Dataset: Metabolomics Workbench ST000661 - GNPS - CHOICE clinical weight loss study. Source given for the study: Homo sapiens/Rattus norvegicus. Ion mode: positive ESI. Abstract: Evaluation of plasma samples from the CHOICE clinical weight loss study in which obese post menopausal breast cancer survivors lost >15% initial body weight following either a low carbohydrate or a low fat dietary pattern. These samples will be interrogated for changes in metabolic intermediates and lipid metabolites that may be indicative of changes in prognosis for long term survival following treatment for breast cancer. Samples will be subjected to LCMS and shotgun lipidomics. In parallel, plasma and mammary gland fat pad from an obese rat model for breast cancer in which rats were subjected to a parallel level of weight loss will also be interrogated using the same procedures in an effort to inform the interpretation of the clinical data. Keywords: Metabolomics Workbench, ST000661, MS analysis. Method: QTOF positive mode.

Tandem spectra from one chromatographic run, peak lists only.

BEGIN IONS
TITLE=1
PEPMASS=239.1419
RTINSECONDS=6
239.1397 100
163.0747 24
197.0931 19
127.0496 15
105.0346 14
170.0806 11
155.0453 9
154.0857 7
116.9688 6
84.0818 6
128.0355 5
110.0251 5
127.0881 4
197.1423 3
85.0418 3
84.0488 2
77.0399 2
98.9812 2
152.0727 2
59.0520 2
197.0348 1
155.0587 1
END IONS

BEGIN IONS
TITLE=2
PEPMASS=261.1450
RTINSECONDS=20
98.9767 100
140.0020 31
160.0362 30
159.0319 20
141.0040 18
99.9787 16
160.0005 13
158.9953 13
201.0438 8
200.9698 4
140.9616 4
59.0640 3
54.9891 3
201.0624 3
END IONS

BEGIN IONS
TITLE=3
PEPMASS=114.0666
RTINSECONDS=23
114.0678 100
86.0749 12
55.0623 3
72.0473 2
69.0725 2
79.0541 1
END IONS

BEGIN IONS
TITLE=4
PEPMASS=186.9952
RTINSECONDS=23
104.9931 100
112.8961 60
186.9961 31
145.1002 4
END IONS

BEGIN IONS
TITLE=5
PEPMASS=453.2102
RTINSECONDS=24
453.2100 100
354.9763 20
256.9612 14
136.9413 6
354.9407 4
294.8752 3
393.0632 1
252.9020 1
352.9530 1
371.0214 1
272.9404 1
112.8960 1
273.0233 1
272.8252 1
114.8915 1
272.9506 1
392.8763 1
222.9796 1
END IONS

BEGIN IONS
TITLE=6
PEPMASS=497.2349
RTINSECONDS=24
136.9403 100
316.9207 87
218.9431 60
234.9166 45
497.2356 36
398.9234 29
300.9469 28
332.8937 18
414.8997 6
END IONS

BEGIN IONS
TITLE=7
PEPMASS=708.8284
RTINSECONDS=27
610.8525 100
512.8751 92
332.8949 71
316.9214 66
234.9166 66
708.8265 57
414.8980 46
136.9401 29
218.9431 23
528.8458 14
430.8712 14
316.8353 5
414.9775 4
648.8419 3
176.8770 3
430.8995 2
END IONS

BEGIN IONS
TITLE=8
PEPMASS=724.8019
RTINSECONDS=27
332.8942 100
626.8248 99
528.8511 76
234.9176 69
724.8093 45
430.8725 24
136.9406 18
626.7339 10
348.8857 5
176.8747 5
664.8208 4
428.8997 3
626.8881 3
528.7717 3
526.9147 3
END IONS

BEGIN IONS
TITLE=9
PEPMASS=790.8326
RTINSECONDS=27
790.8369 100
594.8765 93
512.8754 72
316.9211 67
496.9001 58
610.8555 55
414.8965 53
332.8930 43
234.9178 36
692.8550 35
218.9425 18
398.9232 16
136.9406 16
692.9449 15
692.8134 14
496.8188 11
610.8904 11
497.0147 8
648.9370 8
430.8695 7
692.7041 7
300.9500 7
END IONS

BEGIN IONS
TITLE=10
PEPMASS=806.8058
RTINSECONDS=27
610.8560 100
512.8757 61
332.8963 59
806.8029 49
234.9183 37
528.8476 36
626.8261 35
414.8985 26
316.9230 26
430.8734 20
708.8582 18
708.8251 15
136.9396 12
512.9618 11
178.8726 9
218.9421 9
610.7295 7
708.9121 6
610.7582 6
610.9378 6
512.7719 5
414.7620 4
END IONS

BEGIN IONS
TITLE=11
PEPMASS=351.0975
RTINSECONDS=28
351.1007 100
252.9189 29
136.9400 8
269.0298 7
176.8783 6
307.0178 4
94.9317 2
END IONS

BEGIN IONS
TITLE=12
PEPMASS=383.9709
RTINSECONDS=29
383.9762 100
339.9797 11
293.9850 10
337.9685 7
346.0297 3
280.9575 2
340.0060 2
323.9611 2
280.9775 1
267.9569 1
295.9846 1
295.9985 1
END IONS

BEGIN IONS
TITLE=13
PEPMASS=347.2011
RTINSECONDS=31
347.2017 100
120.0814 44
148.0871 21
303.0307 8
285.0229 3
105.0590 2
79.0564 2
259.0350 2
215.0548 1
118.0667 1
187.0537 1
77.0400 1
195.0281 1
91.0557 1
END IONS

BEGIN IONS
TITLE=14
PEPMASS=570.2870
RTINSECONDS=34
195.0360 100
570.2874 62
116.9683 14
134.9777 2
376.2604 2
END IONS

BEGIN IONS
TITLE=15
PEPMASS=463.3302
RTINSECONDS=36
376.2587 100
463.3254 60
195.0331 10
381.0880 5
196.0351 4
302.1876 4
88.0757 4
88.0815 2
END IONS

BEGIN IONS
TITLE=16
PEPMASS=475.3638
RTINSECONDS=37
475.3653 100
376.2592 89
415.2087 40
100.1145 11
414.9523 5
434.1701 4
473.7278 3
434.1411 3
355.0657 2
302.1925 2
293.1835 2
END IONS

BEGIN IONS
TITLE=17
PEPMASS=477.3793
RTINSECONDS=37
477.3794 100
376.2598 45
102.1285 34
195.0349 7
378.2603 6
414.2055 5
417.1202 3
102.0912 2
101.0757 2
193.0955 2
417.2398 2
END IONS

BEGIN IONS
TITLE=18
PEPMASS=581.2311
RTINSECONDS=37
581.2375 100
253.0956 21
295.1064 20
195.0349 13
563.2286 10
537.2593 10
463.2041 9
521.0967 7
522.2150 7
494.2314 6
297.1144 5
519.2180 4
527.2312 3
521.9294 3
362.0746 2
295.1383 2
241.0931 1
225.0983 1
402.1790 1
297.1284 1
END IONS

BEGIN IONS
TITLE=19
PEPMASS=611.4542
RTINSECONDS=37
611.4496 100
376.2582 53
219.1738 35
417.2240 4
398.2301 3
236.1653 3
555.1085 2
203.1513 2
463.2099 2
195.0342 2
236.1996 1
235.0635 1
386.1828 1
END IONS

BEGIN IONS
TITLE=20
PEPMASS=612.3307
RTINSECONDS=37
237.0828 100
195.0353 40
612.3367 22
377.2600 7
552.2129 6
376.2545 5
220.1900 5
116.9671 5
314.1607 4
556.0844 3
219.1853 3
134.9773 3
594.2306 3
END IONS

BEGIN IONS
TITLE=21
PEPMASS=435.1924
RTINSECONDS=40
229.0022 100
376.2587 48
183.0414 45
165.0315 29
117.0109 17
379.1076 16
147.0208 13
302.1865 7
159.0205 5
135.0213 4
275.1740 4
293.1849 4
417.1596 4
59.0640 4
292.2025 4
198.9932 3
83.0515 3
209.1295 3
361.0911 3
129.0102 3
82.9904 2
215.0839 2
END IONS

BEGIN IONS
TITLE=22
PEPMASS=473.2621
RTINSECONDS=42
473.2662 100
59.0638 28
195.0375 14
279.0926 7
413.0958 5
390.9662 3
455.3512 2
432.1721 2
432.2632 2
236.9404 2
116.9676 1
266.9617 1
432.1927 1
413.2267 1
429.0979 1
233.0471 1
END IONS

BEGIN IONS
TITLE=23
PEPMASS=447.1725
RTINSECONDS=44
447.1732 100
391.1080 74
353.1859 35
335.0397 31
387.1908 22
331.1328 16
297.1266 13
165.0320 10
195.0376 6
391.1388 5
227.0423 4
116.9701 4
161.0468 3
147.1195 3
83.0517 3
59.0616 2
END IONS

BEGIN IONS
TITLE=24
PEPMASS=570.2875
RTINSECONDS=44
195.0360 100
570.2869 76
116.9684 13
134.9785 3
376.2598 3
END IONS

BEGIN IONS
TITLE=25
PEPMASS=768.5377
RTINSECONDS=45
376.2587 100
393.2858 59
768.5352 20
751.5085 10
END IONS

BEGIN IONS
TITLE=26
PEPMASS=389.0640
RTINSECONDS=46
195.0359 100
116.9685 36
371.0557 19
389.0633 5
134.9784 5
329.0096 3
152.9899 2
END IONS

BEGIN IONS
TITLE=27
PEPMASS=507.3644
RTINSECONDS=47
195.0366 100
507.3663 74
391.1002 56
116.9694 31
447.1570 30
313.1566 23
447.2042 22
377.0703 15
465.9983 11
196.0436 11
190.1035 11
391.1428 10
183.9934 5
319.2166 5
END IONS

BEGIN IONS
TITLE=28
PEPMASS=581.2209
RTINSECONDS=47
195.0359 100
581.2211 50
116.9688 13
521.1177 9
87.0457 6
539.1359 4
152.9894 2
134.9786 2
563.2226 2
END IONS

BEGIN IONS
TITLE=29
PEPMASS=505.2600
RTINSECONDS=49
505.2587 100
447.2030 12
444.9834 7
59.0637 7
384.9634 5
391.1333 3
195.0349 3
339.2412 3
59.0718 2
387.1278 2
163.0436 2
232.9819 2
353.1908 2
296.9919 2
445.0088 2
445.0278 2
383.9669 2
443.9962 1
297.2241 1
487.2248 1
487.2466 1
487.3369 1
END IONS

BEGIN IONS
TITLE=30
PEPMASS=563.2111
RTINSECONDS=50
195.0354 100
563.2112 31
116.9686 18
369.0391 6
371.0569 5
329.0076 3
134.9774 3
114.9528 2
152.9888 2
503.1389 2
END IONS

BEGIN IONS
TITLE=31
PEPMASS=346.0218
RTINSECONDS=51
346.0186 100
302.0210 14
284.0256 14
214.0522 13
286.0115 8
115.1231 7
168.0101 6
242.0164 6
258.0337 6
114.9832 5
196.0392 5
198.0189 5
142.9752 4
143.0143 4
194.0220 3
302.0497 3
212.0347 3
141.1010 3
256.0202 3
141.0025 2
328.0066 2
174.9567 2
END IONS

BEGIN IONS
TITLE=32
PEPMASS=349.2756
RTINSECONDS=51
331.2606 100
289.2132 78
331.2763 67
331.2218 44
286.9053 41
313.2540 32
143.9975 29
223.1188 27
206.0975 18
155.0820 15
138.0792 14
END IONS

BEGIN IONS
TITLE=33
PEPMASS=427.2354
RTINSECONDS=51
427.2320 100
59.0653 33
233.1038 12
307.0769 7
233.0000 7
232.9886 6
59.0771 5
217.0159 3
END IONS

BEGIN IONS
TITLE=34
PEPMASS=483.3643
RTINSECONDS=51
423.1374 100
447.3495 90
338.2635 67
195.0402 51
402.3533 49
116.9685 26
END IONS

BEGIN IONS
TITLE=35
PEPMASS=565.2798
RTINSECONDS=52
371.0551 100
565.2783 62
195.0361 27
329.0053 15
509.2182 12
59.0632 7
310.9982 6
116.9678 5
268.9497 4
353.0432 3
END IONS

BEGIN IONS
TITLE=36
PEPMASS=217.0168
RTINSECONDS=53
217.0185 100
158.0305 6
98.9742 2
137.0577 2
END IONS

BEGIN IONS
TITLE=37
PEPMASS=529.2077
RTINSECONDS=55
473.1467 100
529.2093 44
409.1736 24
409.2006 3
END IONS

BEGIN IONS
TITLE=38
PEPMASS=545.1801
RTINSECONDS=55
489.1199 100
545.1810 78
489.1522 12
425.1519 7
END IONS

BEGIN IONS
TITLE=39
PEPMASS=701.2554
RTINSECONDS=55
701.2534 100
195.0351 59
645.1927 18
451.1571 7
116.9685 6
END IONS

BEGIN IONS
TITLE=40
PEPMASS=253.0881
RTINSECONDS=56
195.0357 100
116.9685 59
59.0639 35
253.0888 11
134.9778 6
114.9534 3
169.0977 3
152.9894 3
88.9376 2
END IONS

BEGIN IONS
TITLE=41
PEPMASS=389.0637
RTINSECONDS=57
195.0361 100
116.9690 35
371.0529 18
134.9793 4
389.0662 4
152.9891 3
329.0079 3
END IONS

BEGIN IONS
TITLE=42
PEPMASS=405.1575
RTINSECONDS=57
349.0965 100
405.1590 63
293.0359 26
175.0154 21
195.0359 12
227.0457 5
116.9674 4
83.0486 3
119.0267 2
55.0651 2
END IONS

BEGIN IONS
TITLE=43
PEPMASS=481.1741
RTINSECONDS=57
481.1714 100
425.1118 85
195.0405 28
313.1201 12
369.0471 10
369.1821 4
181.0288 4
83.0506 4
165.0265 3
275.0073 2
175.0162 2
423.7879 2
369.1982 2
END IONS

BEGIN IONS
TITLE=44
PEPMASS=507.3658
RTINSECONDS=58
507.3689 100
451.1625 82
395.0990 46
331.1314 31
339.2541 15
489.2888 12
387.1986 10
165.0347 7
339.2383 7
451.1958 6
195.0341 6
377.0988 5
317.2478 3
466.2409 2
377.0788 2
335.2533 2
END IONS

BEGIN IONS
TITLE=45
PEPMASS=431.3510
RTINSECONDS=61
237.0829 100
195.0347 87
431.3565 29
116.9672 26
387.2591 12
371.2147 8
263.1339 6
134.9782 6
315.1378 4
152.9898 3
237.1136 2
128.0637 2
END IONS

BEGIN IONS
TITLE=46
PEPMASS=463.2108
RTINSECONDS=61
463.2076 100
433.2011 67
59.0643 61
195.0355 45
227.0220 24
433.1835 17
END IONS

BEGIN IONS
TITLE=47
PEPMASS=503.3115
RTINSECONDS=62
503.3190 100
447.1675 65
217.0958 38
391.1035 32
195.0373 28
353.1877 23
315.1303 16
381.1225 14
297.1234 9
165.0425 9
335.2192 3
59.0613 3
175.0135 2
END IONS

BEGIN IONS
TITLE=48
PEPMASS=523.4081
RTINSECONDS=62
450.1568 100
505.3031 39
385.3142 22
450.1800 18
449.1331 18
338.0208 11
59.0684 7
463.1477 6
394.0844 6
59.0635 4
END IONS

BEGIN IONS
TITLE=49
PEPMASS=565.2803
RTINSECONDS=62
371.0532 100
195.0356 28
329.0071 13
565.2780 6
310.9962 5
116.9677 4
353.0433 3
268.9503 3
END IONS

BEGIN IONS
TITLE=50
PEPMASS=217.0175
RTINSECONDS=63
217.0179 100
158.0188 10
98.9748 4
END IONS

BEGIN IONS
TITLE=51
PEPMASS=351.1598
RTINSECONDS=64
277.0865 100
193.0642 39
233.0569 30
259.0759 13
193.0783 13
221.0912 13
133.0365 13
203.0807 12
231.0824 11
249.0986 8
218.0729 7
202.0758 5
333.2867 5
277.1089 4
295.1000 2
END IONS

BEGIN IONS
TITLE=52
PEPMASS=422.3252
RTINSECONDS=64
422.3238 100
349.0980 50
405.1546 21
377.2643 14
85.0298 11
387.2805 10
149.0205 5
134.9740 5
195.0377 4
405.2961 4
175.0098 4
293.0258 4
376.2876 2
175.0211 1
END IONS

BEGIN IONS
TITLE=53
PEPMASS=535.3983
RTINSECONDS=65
369.2798 100
394.0864 86
499.3815 58
518.2229 39
517.3787 39
479.2063 38
449.1532 37
393.2635 34
134.9756 20
415.2748 18
END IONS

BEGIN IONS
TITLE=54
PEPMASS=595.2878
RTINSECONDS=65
595.2898 100
401.1900 25
59.0658 12
438.9089 7
401.2074 5
401.2594 4
59.0786 3
END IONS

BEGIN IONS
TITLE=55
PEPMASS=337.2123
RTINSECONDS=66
337.2083 100
59.0635 88
214.9553 32
279.0885 28
216.9736 24
59.0804 21
277.0280 18
127.0889 14
198.9346 12
201.0436 8
143.1200 7
84.0837 5
296.1229 5
END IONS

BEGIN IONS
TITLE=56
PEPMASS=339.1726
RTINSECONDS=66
227.0469 100
283.1060 93
256.9635 77
339.1683 63
129.0685 31
158.9955 18
255.1714 18
195.0349 13
279.0326 13
274.9751 13
98.9760 11
280.1535 9
116.9695 9
235.0674 9
128.0555 9
147.0776 7
283.1303 6
260.9531 6
154.9271 5
60.0905 4
57.0753 4
127.0510 2
END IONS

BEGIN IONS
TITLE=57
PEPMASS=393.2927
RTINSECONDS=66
376.2581 100
393.2922 19
149.0228 16
375.2901 9
302.1832 9
358.2545 9
293.1859 6
357.2733 5
297.2479 3
292.1963 3
232.9828 3
261.1445 3
218.1265 3
333.2719 2
311.2682 2
END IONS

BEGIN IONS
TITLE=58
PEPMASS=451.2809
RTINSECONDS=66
451.2772 100
395.0977 96
331.1303 79
390.9826 62
313.1225 49
195.0341 38
59.0677 35
377.1219 23
116.9728 17
117.0155 17
175.0179 10
83.0514 4
END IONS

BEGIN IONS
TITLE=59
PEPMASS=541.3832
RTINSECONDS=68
541.3802 100
482.2425 16
481.1877 13
481.2255 9
482.2239 3
481.1481 3
END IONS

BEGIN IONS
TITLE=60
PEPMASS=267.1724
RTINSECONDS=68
98.9856 100
267.1687 26
155.0467 20
211.1094 17
80.9750 5
END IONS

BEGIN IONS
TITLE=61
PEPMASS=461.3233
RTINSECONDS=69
195.0361 100
461.3281 32
116.9671 23
382.9458 3
END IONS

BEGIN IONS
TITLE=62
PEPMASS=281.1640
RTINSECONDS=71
151.0287 100
150.0266 71
149.0236 49
239.1514 12
207.0936 8
121.0304 7
122.0324 6
57.0753 6
225.1031 4
180.0987 3
149.1306 2
END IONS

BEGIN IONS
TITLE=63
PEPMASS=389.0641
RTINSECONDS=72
195.0359 100
116.9683 33
371.0538 16
134.9785 5
389.0648 4
152.9888 2
END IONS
